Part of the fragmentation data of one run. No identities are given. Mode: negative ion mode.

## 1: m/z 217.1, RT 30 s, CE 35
112.4 (22), 126.3 (22), 128.2 (28), 132.3 (24), 148.4 (24), 152.3 (85), 155.4 (22), 156.5 (82), 166.7 (16), 170.4 (50), 172.3 (68), 174.3 (10), 176.4 (46), 177.0 (11), 188.3 (15), 196.6 (100), 198.2 (17)

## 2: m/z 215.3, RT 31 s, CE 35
154.2 (21), 155.3 (18), 156.5 (100), 196.5 (23)

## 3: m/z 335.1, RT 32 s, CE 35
116.1 (17), 162.4 (5), 182.2 (14), 185.4 (9), 190.3 (11), 202.3 (6), 210.5 (23), 226.5 (6), 228.2 (6), 230.4 (25), 234.1 (6), 242.4 (13), 246.4 (11), 250.3 (5), 254.2 (5), 270.1 (36), 274.5 (13), 288.3 (17), 290.5 (4), 294.3 (33), 298.0 (12), 314.5 (100), 315.8 (7), 316.3 (24), 335.2 (31)

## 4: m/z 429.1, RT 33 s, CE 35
147.2 (10), 206.4 (18), 208.4 (12), 230.3 (13), 238.5 (19), 242.2 (14), 256.4 (18), 262.5 (11), 284.3 (15), 296.3 (13), 298.1 (15), 300.5 (41), 302.5 (34), 304.6 (63), 308.5 (23), 310.2 (11), 312.5 (11), 322.5 (16), 324.5 (36), 328.4 (28), 340.5 (18), 344.6 (19), 348.4 (40), 368.5 (60), 380.3 (11), 388.4 (100), 408.4 (78), 410.2 (12)

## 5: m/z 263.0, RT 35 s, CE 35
114.3 (4), 116.4 (6), 134.1 (9), 138.2 (7), 156.3 (7), 158.3 (40), 178.3 (43), 194.3 (17), 202.4 (17), 214.5 (27), 216.6 (17), 218.4 (8), 222.3 (87), 224.8 (16), 226.6 (8), 234.2 (4), 242.4 (100), 243.6 (20), 244.4 (5), 244.9 (5)

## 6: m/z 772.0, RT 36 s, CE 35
317.6 (16), 320.6 (54), 323.4 (36), 326.2 (18), 335.4 (21), 395.5 (21), 398.5 (16), 407.4 (18), 408.5 (18), 412.3 (84), 443.6 (21), 450.7 (27), 454.5 (18), 474.6 (25), 479.5 (27), 493.5 (34), 494.5 (21), 501.5 (50), 507.5 (18), 520.7 (18), 541.7 (32), 567.6 (20), 569.4 (20), 587.5 (45), 601.5 (25), 657.1 (18), 687.5 (25), 771.7 (100)

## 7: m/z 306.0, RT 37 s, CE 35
132.2 (100), 151.3 (6), 221.4 (8), 262.5 (7), 265.3 (7), 285.3 (20)

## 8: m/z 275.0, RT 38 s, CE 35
120.3 (10), 140.4 (50), 142.4 (7), 146.5 (29), 158.0 (4), 162.4 (30), 170.1 (27), 170.8 (37), 174.7 (13), 182.4 (9), 186.5 (16), 190.1 (4), 190.5 (13), 194.2 (9), 200.5 (13), 208.3 (11), 210.5 (37), 214.5 (18), 228.3 (36), 230.3 (7), 230.5 (16), 232.3 (29), 234.3 (21), 236.5 (17), 254.3 (100), 256.0 (17)

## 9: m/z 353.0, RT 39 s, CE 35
122.3 (13), 136.3 (8), 172.6 (17), 178.5 (27), 202.3 (5), 204.5 (11), 208.3 (26), 210.8 (4), 216.5 (27), 222.3 (12), 224.2 (21), 228.4 (32), 244.3 (33), 248.3 (61), 266.6 (12), 268.5 (13), 272.3 (34), 274.2 (19), 284.6 (12), 286.9 (11), 294.9 (6), 304.6 (16), 312.4 (100), 314.4 (16), 316.4 (27), 332.5 (81), 334.5 (57), 335.3 (6)

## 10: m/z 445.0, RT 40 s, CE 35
146.5 (12), 192.9 (19), 260.3 (27), 280.2 (49), 300.3 (69), 304.3 (36), 306.5 (18), 312.5 (32), 314.3 (15), 318.6 (27), 320.3 (58), 324.5 (38), 328.4 (15), 340.4 (40), 342.6 (24), 346.2 (55), 352.2 (36), 354.4 (65), 358.3 (15), 360.3 (31), 364.5 (45), 376.4 (38), 384.5 (100), 396.4 (24), 404.4 (83), 424.4 (96), 425.4 (13), 426.5 (42)

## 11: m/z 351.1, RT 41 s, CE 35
112.3 (14), 128.4 (7), 135.2 (33), 146.0 (6), 174.6 (12), 198.4 (34), 206.2 (8), 220.2 (8), 222.4 (14), 224.7 (10), 226.4 (29), 228.5 (12), 242.4 (16), 244.3 (16), 246.3 (43), 250.4 (7), 266.5 (71), 268.4 (8), 270.0 (9), 282.3 (13), 286.0 (14), 290.3 (22), 302.4 (27), 310.3 (58), 312.1 (9), 330.4 (100), 331.7 (11), 332.6 (27)

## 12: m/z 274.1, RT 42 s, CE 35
167.0 (5), 167.6 (16), 169.5 (46), 171.8 (19), 177.3 (16), 180.9 (28), 186.0 (36), 188.6 (11), 191.6 (12), 193.4 (72), 200.5 (5), 204.3 (14), 209.5 (29), 227.5 (100), 229.5 (22), 233.3 (57), 245.5 (18), 253.3 (40), 255.3 (18), 256.3 (14)

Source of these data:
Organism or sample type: Mus musculus
Mass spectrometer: ABI Sciex 5500 QTrap
Preparation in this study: Lens homogenized in PBS, chloroform/methanol extraction with NaCl phase separation, dried organic phase reconstituted in chloroform/methanol; reversed-phase C18 LC, negative mode on ABI Sciex 5500 QTrap (EMS with IDA, precursor scans).
Genotype: wild type
Material: embryonic eye lens
Method: EMS with IDA, negative mode, C18
Time: embryonic day 18.5
Sample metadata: sample source: Eye lens tissue
Dataset: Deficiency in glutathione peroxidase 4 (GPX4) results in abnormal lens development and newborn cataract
